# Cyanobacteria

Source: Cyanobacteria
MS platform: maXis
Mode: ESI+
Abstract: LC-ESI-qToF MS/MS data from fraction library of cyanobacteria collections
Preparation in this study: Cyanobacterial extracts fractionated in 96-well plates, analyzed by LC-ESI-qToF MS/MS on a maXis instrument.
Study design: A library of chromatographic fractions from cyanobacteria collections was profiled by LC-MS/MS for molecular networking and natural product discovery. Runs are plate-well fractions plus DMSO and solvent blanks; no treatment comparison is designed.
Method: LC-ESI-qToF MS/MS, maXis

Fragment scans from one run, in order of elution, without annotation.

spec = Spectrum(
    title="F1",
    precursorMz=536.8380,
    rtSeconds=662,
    peaks=[(156.9476,28),(200.0965,28),(220.8512,32),(226.9481,50),(250.1191,35),(252.8694,28),(262.8713,28),(265.9595,26),(269.7878,40),(283.3271,29),(284.2941,100),(284.8194,28),(285.2985,52),(326.8289,35),(363.7905,25),(379.1643,28),(401.9374,26),(421.8200,32),(435.9619,26),(441.2959,29),(451.7822,26),(453.7800,56),(465.3654,26),(466.3707,29),(467.1488,28),(467.3982,31),(468.7844,26),(472.8082,26),(486.5351,35),(488.8376,37),(502.4992,35),(522.4200,26),(534.5746,28),(534.6390,26),(534.8508,29),(535.3202,50)]
)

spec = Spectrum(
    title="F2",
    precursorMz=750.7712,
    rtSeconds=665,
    peaks=[(693.3505,2),(709.3796,100),(710.3840,50),(711.3797,55),(712.3808,19),(713.3896,7)]
)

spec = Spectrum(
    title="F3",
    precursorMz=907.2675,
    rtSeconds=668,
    peaks=[(66.0845,9),(132.9870,11),(158.9630,24),(226.9501,100),(228.9585,19),(294.9355,22),(336.9312,10),(362.9261,16),(363.9322,9),(420.9031,10),(430.9180,29),(456.3190,8),(458.1783,12),(465.2156,10),(480.5193,13),(481.5229,9),(494.5595,10),(498.9025,46),(503.4990,9),(506.0740,10),(523.5906,9),(566.8846,14),(567.8876,9),(605.9124,10),(625.7418,9),(631.2796,11),(634.8735,63),(635.8664,11),(673.8890,10),(702.8684,30),(702.9510,9),(770.8526,49),(771.8646,10),(838.8439,16),(903.6202,9),(904.5596,9)]
)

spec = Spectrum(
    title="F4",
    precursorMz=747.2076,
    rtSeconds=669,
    peaks=[(226.9545,2),(693.3521,4),(695.3444,3),(709.3815,100),(710.3840,30),(711.3804,20)]
)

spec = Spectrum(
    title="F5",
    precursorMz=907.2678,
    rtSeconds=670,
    peaks=[(114.0324,6),(158.9627,19),(160.9690,7),(189.1360,6),(225.2255,8),(226.9503,100),(231.1920,8),(242.9308,7),(268.9649,6),(290.2890,7),(294.9421,11),(298.8744,8),(362.9287,16),(367.7522,8),(396.9072,7),(425.4559,9),(430.9118,20),(437.2427,6),(480.8334,7),(494.5588,10),(498.9004,16),(500.9194,8),(511.1179,6),(538.7927,7),(546.6823,7),(566.8843,33),(583.8802,6),(591.8743,7),(634.8714,33),(697.0604,7),(702.8630,33),(770.8538,28),(838.8281,8),(874.3146,7),(903.5696,9),(904.5908,8)]
)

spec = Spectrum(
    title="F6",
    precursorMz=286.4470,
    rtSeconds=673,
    peaks=[(83.8785,23),(106.0866,32),(107.0789,27),(116.9748,29),(132.9434,27),(149.0163,23),(155.1827,23),(156.0987,22),(182.0102,21),(215.0498,21),(217.1129,26),(218.1245,32),(218.9188,20),(240.0365,23),(243.8837,25),(244.8791,25),(257.2458,48),(258.2588,19),(261.0775,24),(268.3004,39),(282.1694,26),(284.1784,30),(284.2944,100),(284.3308,83)]
)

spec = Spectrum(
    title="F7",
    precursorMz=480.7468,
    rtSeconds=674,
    peaks=[(130.1251,20),(201.0545,15),(226.9482,18),(228.2288,100),(230.2397,21),(233.1108,17),(234.1199,16),(242.9181,21),(254.2805,17),(256.2604,68),(264.0726,19),(284.2907,30),(326.3613,15),(338.0019,21),(372.1644,17),(385.2401,15),(395.1723,21),(436.4353,17),(441.2976,50),(442.3061,29),(447.5162,16),(451.3591,16),(457.3094,18),(461.4205,15),(464.3631,18),(473.0848,17),(476.2972,16),(478.0053,16),(478.2272,15),(478.9237,16)]
)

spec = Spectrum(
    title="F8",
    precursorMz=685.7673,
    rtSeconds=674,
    peaks=[(158.9631,43),(164.9208,41),(200.9501,34),(203.1023,46),(226.9516,63),(243.9519,45),(249.1538,37),(265.9578,30),(342.8111,33),(343.1833,35),(347.1424,34),(352.7892,39),(362.8535,34),(371.1134,37),(384.4556,37),(432.9133,33),(446.3090,47),(449.3407,34),(453.3057,38),(479.7688,41),(516.7512,37),(566.8743,32),(567.0496,45),(578.4017,32),(582.9088,34),(597.3368,41),(615.0511,30),(619.4211,36),(675.2527,30),(682.5203,23),(682.6905,41),(683.4340,100)]
)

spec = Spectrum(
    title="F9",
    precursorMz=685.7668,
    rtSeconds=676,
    peaks=[(107.9617,15),(145.9639,23),(163.9483,19),(200.9694,18),(209.0861,22),(226.9523,25),(227.9563,19),(228.9699,21),(252.8763,20),(280.9767,15),(284.8388,17),(299.9269,19),(311.9261,18),(322.8760,20),(330.2434,19),(362.9323,19),(375.2023,18),(430.9156,17),(464.1376,19),(482.9240,15),(483.7508,19),(487.3987,17),(521.1878,15),(552.3476,20),(566.8802,12),(618.5881,17),(619.5832,15),(621.5063,17),(628.4904,18),(681.6780,15),(682.9357,21),(682.9825,15),(683.4291,100)]
)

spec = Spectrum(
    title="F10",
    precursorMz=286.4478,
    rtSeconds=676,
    peaks=[(120.8495,65),(144.0686,62),(175.9539,79),(192.8725,71),(215.0521,92),(235.8922,67),(243.8768,59),(253.1897,68),(253.2942,60),(256.2924,67),(257.2389,65),(258.1433,57),(258.2456,75),(273.1473,60),(284.2581,71),(284.2921,100),(284.3331,73)]
)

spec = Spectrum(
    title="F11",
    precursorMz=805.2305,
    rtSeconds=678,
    peaks=[(129.9852,9),(146.1170,11),(158.9614,7),(173.1464,9),(205.0405,8),(209.1120,10),(226.9484,100),(227.9527,12),(243.9359,8),(245.1868,9),(283.9392,8),(294.9438,9),(310.9150,7),(329.2499,7),(332.3731,8),(334.8298,7),(359.2686,10),(362.9229,18),(430.9114,24),(440.4968,10),(462.9211,8),(466.2234,8),(479.0186,8),(488.8672,9),(498.8999,12),(533.5617,9),(548.8834,8),(566.8829,14),(567.8923,13),(624.7848,8),(634.8696,19),(666.7998,7),(678.5025,8),(735.8163,8),(760.7386,8),(802.6729,8)]
)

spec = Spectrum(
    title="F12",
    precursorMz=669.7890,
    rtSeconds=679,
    peaks=[(146.1159,12),(158.9628,37),(187.0865,11),(188.1440,16),(226.9491,100),(227.9498,12),(242.9991,12),(263.2459,12),(295.9474,12),(311.2929,11),(336.9460,12),(349.1292,14),(362.9241,56),(364.9286,13),(418.3538,11),(430.9110,58),(431.9147,11),(432.9197,12),(441.3005,15),(442.3042,12),(498.9045,21),(499.9165,20),(533.2188,12),(542.4570,11),(566.8734,13),(586.6338,12),(607.2113,11),(634.8880,12),(634.9490,12),(640.4510,12),(666.9872,24),(667.4883,29),(669.7808,11)]
)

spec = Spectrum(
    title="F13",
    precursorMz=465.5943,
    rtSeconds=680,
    peaks=[(90.9765,38),(133.0810,31),(158.9611,43),(158.9856,41),(226.9505,100),(242.2828,25),(243.2966,31),(246.9758,31),(270.3107,23),(302.9919,23),(309.9164,25),(314.3422,35),(325.1115,25),(377.2138,23),(379.4314,23),(394.2473,34),(431.2630,29),(462.4939,26),(463.2013,29),(463.3045,48),(463.7686,32)]
)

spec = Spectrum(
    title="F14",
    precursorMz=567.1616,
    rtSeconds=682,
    peaks=[(156.9895,18),(158.9621,21),(173.1490,5),(226.9495,100),(227.1250,5),(227.9518,6),(228.9428,4),(294.9372,25),(310.3082,4),(339.1924,5),(340.1970,4),(352.7959,4),(357.1407,4),(361.9815,4),(362.9250,96),(363.9230,11),(364.8947,5),(366.4052,4),(427.3415,6),(430.9153,65),(430.9901,4),(431.9020,6),(457.3468,4),(462.2748,4),(465.5233,5),(498.8994,6),(513.2564,5),(520.8336,4),(530.5141,6),(548.4218,4),(548.5369,4),(548.5850,4),(564.5707,4),(564.6451,5),(565.2889,4),(565.3532,4)]
)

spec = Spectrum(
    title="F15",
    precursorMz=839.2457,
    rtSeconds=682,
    peaks=[(158.9621,15),(173.0809,10),(200.9525,7),(226.9491,100),(227.9538,14),(230.9221,8),(232.8916,7),(258.1561,7),(265.9605,9),(294.9306,13),(355.9159,10),(356.3515,9),(362.9227,18),(364.9251,10),(371.1624,7),(430.6797,7),(430.9134,27),(430.9647,18),(431.9217,7),(438.4945,8),(468.8219,7),(472.8978,9),(505.0479,7),(525.2887,9),(566.8871,34),(609.8253,8),(633.5938,8),(634.8765,28),(657.1534,7),(667.4459,8),(692.8460,7),(702.8552,27),(703.8809,16),(770.8544,16),(771.8315,8),(837.5565,16)]
)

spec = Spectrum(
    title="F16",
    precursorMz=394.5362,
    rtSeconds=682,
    peaks=[(130.8749,23),(134.0959,100),(135.0954,25),(158.9600,57),(161.0922,27),(164.0656,20),(189.1217,18),(211.1281,20),(226.9474,41),(282.2188,22),(313.1961,27),(322.2484,16),(323.2561,18),(324.2575,36),(327.7280,20),(331.2820,19),(347.0008,19),(357.1424,19),(391.6866,25)]
)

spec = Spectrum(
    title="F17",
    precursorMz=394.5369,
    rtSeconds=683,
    peaks=[(77.9865,9),(118.0659,10),(120.9874,8),(133.0831,8),(134.0954,100),(135.0971,10),(158.9613,20),(158.9848,16),(161.0114,7),(170.0966,11),(172.0642,9),(178.9837,9),(184.8934,9),(215.7764,7),(226.9522,27),(228.0676,9),(257.0799,8),(283.2293,11),(290.8919,7),(308.2333,13),(309.3417,9),(314.6981,8),(322.2513,33),(323.2576,80),(324.2611,11),(325.2629,11),(329.7484,7),(336.2623,8),(338.9019,9),(348.9273,9),(352.8040,8),(355.2497,11),(362.6975,8),(392.3795,7),(392.9203,9)]
)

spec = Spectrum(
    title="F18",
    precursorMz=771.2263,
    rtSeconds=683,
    peaks=[(158.9621,17),(200.9526,6),(211.0010,9),(215.9811,6),(226.9497,100),(227.9460,6),(242.9239,7),(254.8706,6),(294.9367,11),(300.1648,6),(306.8899,7),(319.1791,6),(328.9828,6),(343.1311,6),(357.0506,6),(362.9277,10),(412.2863,8),(430.9114,44),(431.9114,11),(439.1532,6),(453.3049,6),(472.8979,7),(498.8975,36),(499.9366,6),(566.8945,13),(567.8959,10),(568.8981,6),(577.3436,8),(592.8508,7),(634.8788,11),(635.4184,6),(635.8398,6),(702.8641,12),(704.8761,6),(730.4504,6),(768.1050,8)]
)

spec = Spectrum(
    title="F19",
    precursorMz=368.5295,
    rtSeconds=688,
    peaks=[(151.0728,10),(162.9967,9),(184.8891,8),(225.9208,9),(266.9963,11),(269.2020,8),(280.2963,12),(281.1298,8),(282.3137,100),(283.3186,34),(301.2117,7),(308.3306,34),(309.3342,12),(312.3265,9),(326.3402,52),(326.3766,6),(327.3406,23),(327.7888,9),(328.3438,8),(330.1707,9),(350.3405,9),(364.7119,8),(366.3743,8)]
)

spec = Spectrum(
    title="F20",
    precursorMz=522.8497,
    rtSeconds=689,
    peaks=[(135.0874,29),(146.1153,36),(159.1382,32),(184.8872,44),(197.2268,34),(216.9171,31),(226.9497,55),(238.1496,43),(242.2758,29),(252.8725,49),(254.2841,31),(256.2571,63),(270.3154,100),(271.2856,30),(271.3192,68),(282.3155,52),(317.2123,30),(320.8540,64),(321.8655,59),(362.9774,29),(388.8494,71),(390.8518,32),(455.3061,33),(462.2230,30),(464.5145,45),(478.5304,34),(480.5076,89),(481.5209,66),(492.4543,32),(504.1267,32),(505.2979,29),(519.3343,29),(519.5578,38),(520.5781,59),(520.9420,32),(521.1964,62)]
)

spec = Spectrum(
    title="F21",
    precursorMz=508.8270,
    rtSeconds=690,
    peaks=[(147.9468,22),(184.9152,21),(190.8772,22),(226.9530,45),(239.9375,21),(256.2562,21),(271.3190,25),(284.3457,22),(286.1032,30),(290.2172,21),(306.8901,21),(336.7845,22),(341.2321,24),(346.7942,21),(355.2597,22),(370.9521,21),(371.1611,66),(372.1640,23),(430.9158,21),(439.1568,25),(441.2968,40),(444.3015,22),(444.8049,28),(452.7886,22),(469.3357,35),(470.3223,22),(471.7863,21),(505.3307,22),(505.5378,26),(505.8090,27),(506.3819,24),(506.5467,58),(506.5586,55),(507.3056,100)]
)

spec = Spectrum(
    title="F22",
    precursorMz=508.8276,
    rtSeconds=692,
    peaks=[(127.1463,46),(204.1615,70),(210.1237,59),(226.9469,58),(227.2005,42),(235.1294,38),(243.1105,47),(287.3165,47),(307.9091,54),(318.7995,41),(362.4178,39),(371.1616,72),(372.1799,40),(373.1671,48),(426.9806,52),(430.9033,41),(436.1736,44),(438.2289,44),(438.9498,54),(439.1475,49),(441.1704,47),(441.2624,52),(441.3112,49),(453.7798,84),(469.3225,100),(470.3341,55),(471.7962,60),(483.5157,47),(490.4269,51),(491.3659,49),(505.3309,38),(506.3177,71),(506.4095,44),(506.5300,46),(506.5700,45),(507.3058,42)]
)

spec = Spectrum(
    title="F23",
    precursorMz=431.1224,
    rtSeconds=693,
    peaks=[(96.9022,6),(118.0381,7),(146.1134,5),(158.9620,30),(158.9854,5),(176.9719,5),(181.1789,5),(184.8884,6),(226.8647,5),(226.9509,100),(227.9491,9),(294.9402,7),(311.2865,6),(317.1780,6),(320.8654,8),(362.9243,5),(364.9792,5),(398.2200,5),(428.2314,7),(428.3037,4),(429.2037,6),(429.2367,5)]
)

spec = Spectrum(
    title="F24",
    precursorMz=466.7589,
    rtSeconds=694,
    peaks=[(158.9631,100),(223.8806,68),(226.9498,97),(258.2782,47),(265.9570,57),(313.2461,55),(329.1639,57),(330.0707,61),(331.8629,68),(357.1566,47),(362.9247,59),(385.1934,54),(399.0146,50),(399.1934,51),(424.3615,54),(427.2813,51),(430.2060,84),(433.9283,66),(451.3846,62),(463.2732,57),(463.7790,59),(464.2878,51),(464.5257,72),(465.1681,47)]
)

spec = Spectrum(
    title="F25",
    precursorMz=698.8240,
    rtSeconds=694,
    peaks=[(87.0459,7),(156.9874,8),(158.9628,24),(160.9613,7),(209.1039,9),(216.9236,10),(226.9511,100),(227.9569,7),(245.1188,11),(265.0954,7),(298.9153,8),(308.1431,9),(349.1845,7),(361.1349,13),(362.9290,16),(393.2919,8),(394.8679,8),(401.3112,12),(430.9134,67),(492.8843,7),(496.9080,7),(498.8974,13),(499.9020,8),(530.8637,7),(538.7876,7),(558.9012,10),(562.8595,9),(566.8895,34),(634.8754,15),(664.4231,7),(669.4872,9),(669.9532,9),(694.2992,9),(695.5076,10),(695.9937,9),(696.6463,9)]
)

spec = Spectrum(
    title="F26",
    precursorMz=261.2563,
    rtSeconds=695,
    peaks=[(80.9237,81),(109.0813,92),(180.9808,71),(192.9089,85),(245.8764,69),(259.1202,85),(259.2902,100)]
)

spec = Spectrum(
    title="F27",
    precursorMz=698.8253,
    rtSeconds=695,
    peaks=[(107.8669,10),(158.9625,17),(175.1371,12),(200.9643,8),(226.7479,7),(226.9512,100),(236.0670,8),(242.9213,8),(243.1757,10),(273.1086,7),(279.1194,8),(282.0190,11),(297.7504,9),(317.2312,8),(345.1620,10),(357.1576,9),(359.8680,8),(362.9277,23),(430.9128,48),(431.9091,18),(469.3274,9),(498.9051,34),(531.3362,9),(566.8007,7),(566.8905,45),(617.5460,8),(634.3369,8),(634.7278,8),(634.8959,12),(669.4907,8),(669.9740,10),(670.4788,7),(695.4559,7),(695.5990,10),(696.3298,7)]
)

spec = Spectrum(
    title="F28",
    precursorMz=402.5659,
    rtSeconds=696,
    peaks=[(129.9843,53),(130.0842,45),(133.0905,41),(133.9800,65),(148.0437,53),(150.0875,70),(151.0879,46),(152.0923,46),(223.1219,38),(226.9610,46),(238.1104,43),(265.9546,73),(266.0129,57),(266.9777,76),(269.1147,43),(290.8889,41),(301.2142,51),(334.9688,40),(337.8592,47),(340.3514,100),(359.1560,48),(385.3182,54),(400.2100,47),(400.2586,40),(400.3748,51),(400.9962,45)]
)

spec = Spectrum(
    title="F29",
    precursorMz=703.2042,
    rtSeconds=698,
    peaks=[(158.9602,12),(158.9830,4),(161.2061,3),(177.8490,3),(197.2272,3),(226.9493,44),(294.9340,3),(294.9788,3),(341.1624,3),(361.2929,3),(362.9236,49),(363.9310,3),(377.4261,3),(430.9140,100),(431.9144,7),(432.9070,7),(466.2282,3),(472.9200,3),(489.4530,4),(498.7988,4),(498.9015,24),(499.0966,3),(566.8882,24),(567.8857,5),(568.8986,5),(571.1456,4),(634.8715,6),(641.8402,3),(669.4607,7),(669.9625,3),(687.0768,3),(698.9911,3),(699.4886,9),(699.9943,13),(701.4109,4),(701.6733,3)]
)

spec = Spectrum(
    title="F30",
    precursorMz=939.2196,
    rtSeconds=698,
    peaks=[(158.9630,25),(174.9421,11),(201.2321,9),(226.9506,100),(265.9609,10),(282.0220,10),(320.8626,10),(333.9570,9),(362.9262,40),(362.9674,10),(390.8373,12),(404.9182,10),(430.9141,23),(431.9158,9),(437.1919,11),(448.1896,8),(452.5347,10),(477.0179,9),(488.8809,9),(509.0182,9),(513.3596,10),(523.4304,9),(566.8781,13),(573.1494,9),(601.0526,9),(634.8720,15),(634.9927,12),(657.3124,11),(702.8567,16),(702.9235,10),(770.8475,19),(815.3367,10),(857.0776,9),(900.4933,9),(908.7581,10),(920.5345,9)]
)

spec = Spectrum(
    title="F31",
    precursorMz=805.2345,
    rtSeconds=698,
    peaks=[(96.9902,7),(146.1188,15),(158.9654,14),(226.9495,100),(227.9597,7),(228.9569,8),(265.9590,8),(268.2991,7),(362.9228,25),(363.9204,9),(367.0687,11),(420.8800,7),(430.9113,25),(430.9983,9),(473.9418,7),(488.8105,7),(498.9060,12),(499.9193,10),(502.5699,8),(505.8672,8),(566.8896,11),(573.1412,10),(634.8743,21),(634.9476,8),(667.8170,9),(670.1792,7),(674.6474,7),(692.7946,8),(703.8787,6),(711.3955,7),(734.3983,11),(767.0473,7),(781.3643,6),(797.4818,8),(801.9946,7),(802.5823,7)]
)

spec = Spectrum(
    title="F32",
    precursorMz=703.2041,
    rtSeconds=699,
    peaks=[(135.0485,3),(158.9615,26),(216.9271,4),(226.9516,78),(227.9514,9),(262.8777,3),(265.9634,6),(294.9353,9),(337.2159,3),(361.3030,4),(362.9267,29),(430.9148,100),(431.9164,11),(432.9251,6),(494.5589,3),(498.8997,24),(566.8865,27),(567.8874,4),(568.8876,4),(571.0891,3),(633.4049,5),(634.8724,9),(636.8801,4),(669.4897,7),(669.9686,6),(670.4683,6),(698.9908,10),(699.3889,4),(699.4957,16),(699.6481,5),(699.9930,9),(700.3541,4),(700.4965,9),(700.9789,5),(701.3945,4),(701.4553,4)]
)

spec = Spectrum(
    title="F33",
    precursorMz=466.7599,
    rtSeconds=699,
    peaks=[(158.9656,100),(184.8937,61),(226.9501,34),(246.9602,41),(265.9702,28),(353.8065,40),(364.9526,42),(381.6750,42),(393.3471,47),(450.4803,42),(451.2154,41),(464.3061,28),(464.5255,36)]
)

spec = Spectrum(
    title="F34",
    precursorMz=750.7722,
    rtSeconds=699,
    peaks=[(158.9675,8),(195.0983,11),(226.9501,30),(247.1291,7),(253.0795,7),(256.9592,9),(298.9566,10),(352.8976,7),(373.2478,8),(424.2220,7),(447.8929,8),(469.9179,8),(489.7837,11),(491.2909,7),(494.5485,7),(495.5871,7),(506.4094,9),(573.6830,9),(583.8960,8),(632.4088,9),(641.8005,7),(673.4806,8),(685.4304,8),(693.3531,18),(709.3821,100),(709.5710,8),(710.3817,72),(711.3835,55),(712.3859,31),(736.4009,7),(746.8434,30),(747.4717,7),(747.6149,8),(747.8494,10),(748.4639,7),(748.8421,13)]
)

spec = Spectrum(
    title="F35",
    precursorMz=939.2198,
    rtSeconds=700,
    peaks=[(158.9619,21),(191.0424,11),(226.9126,9),(226.9500,100),(227.9659,9),(255.0713,12),(268.9385,8),(292.9526,10),(294.9402,16),(320.8705,8),(354.9827,12),(362.9291,44),(385.9982,10),(424.9313,9),(430.9086,36),(449.3745,9),(463.8687,9),(489.8057,15),(494.5630,9),(498.9009,8),(511.3738,8),(523.4810,9),(525.8145,8),(548.1995,9),(566.8859,13),(634.8762,27),(688.7214,9),(702.8713,17),(703.8793,8),(770.8530,8),(821.2628,8),(830.9393,8),(838.8445,9),(872.8082,10),(906.8434,16),(922.5408,8)]
)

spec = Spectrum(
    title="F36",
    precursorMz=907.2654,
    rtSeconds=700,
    peaks=[(158.9637,20),(226.9504,100),(228.9551,15),(249.1536,8),(294.9322,11),(294.9529,21),(302.2162,10),(326.8767,8),(330.8516,8),(362.9241,43),(412.8524,7),(420.8880,9),(430.9151,48),(431.0271,7),(434.4502,9),(457.5047,8),(498.9015,13),(539.2692,7),(549.4900,8),(566.8817,44),(606.2786,8),(608.8583,8),(627.5337,8),(633.4893,8),(634.8104,9),(634.8739,67),(645.5353,8),(650.0882,8),(702.8633,42),(770.8547,21),(802.7947,8),(837.7950,8),(837.9620,8),(838.8374,9),(903.1760,9),(903.5598,12)]
)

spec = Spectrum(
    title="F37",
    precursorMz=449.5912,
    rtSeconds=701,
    peaks=[(107.9680,33),(158.9608,27),(178.9865,59),(184.8800,24),(188.9839,33),(226.8344,37),(226.9506,100),(233.1045,31),(242.9241,39),(244.9472,31),(256.3022,31),(259.0288,58),(260.0236,26),(371.1667,25),(385.1694,27),(389.3317,29),(394.2192,30),(411.1157,31),(440.4137,30),(447.2824,45)]
)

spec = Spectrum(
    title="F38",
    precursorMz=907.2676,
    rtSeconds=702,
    peaks=[(95.0869,7),(115.0926,6),(158.9646,9),(200.9563,7),(226.9491,100),(227.9516,12),(265.9563,6),(301.1823,6),(311.2938,7),(324.1785,6),(362.9246,24),(420.8931,7),(430.9135,19),(498.9017,12),(499.9199,6),(538.3617,5),(560.8581,6),(564.2749,5),(566.8908,16),(634.8740,36),(681.0907,5),(702.8634,21),(703.8796,6),(762.7864,5),(770.8530,29),(771.8495,6),(772.8590,7),(797.3116,5),(806.6492,6),(838.8481,9),(902.6364,6),(903.5602,16),(903.7128,5),(904.5484,7),(904.6953,6),(905.6924,7)]
)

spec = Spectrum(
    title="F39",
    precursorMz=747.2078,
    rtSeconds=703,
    peaks=[(158.9654,7),(200.9491,8),(226.9494,12),(281.0933,5),(292.9790,5),(339.1836,7),(349.2616,5),(407.1949,5),(447.9023,5),(452.5169,5),(475.8097,8),(475.8401,5),(494.5648,8),(498.8903,5),(507.3218,5),(521.2511,7),(552.3286,6),(561.5132,6),(566.8988,5),(582.0427,5),(608.4646,5),(614.9064,5),(616.5209,5),(653.0583,5),(654.3047,5),(679.4041,5),(680.6649,5),(693.3758,5),(709.0125,6),(709.3803,100),(710.3853,34),(711.3848,22),(729.7991,6),(744.6475,5),(744.8015,5),(745.5496,5)]
)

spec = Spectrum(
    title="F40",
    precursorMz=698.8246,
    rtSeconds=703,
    peaks=[(117.0888,7),(158.9650,15),(192.1441,6),(211.0216,7),(226.9507,100),(230.0465,6),(239.0909,6),(265.9593,5),(294.9384,14),(313.1440,5),(320.8527,5),(342.8811,6),(353.3388,5),(357.2355,6),(362.9272,31),(421.1294,6),(422.7888,5),(430.9135,72),(490.7706,5),(498.8976,48),(531.7121,8),(555.3317,7),(566.8876,56),(619.9611,6),(634.8768,11),(658.1498,6),(665.9318,6),(669.9583,6),(694.8182,6),(695.5054,6),(695.9977,10),(696.5024,10),(696.6447,6),(697.0139,8),(697.1699,6),(697.2750,8)]
)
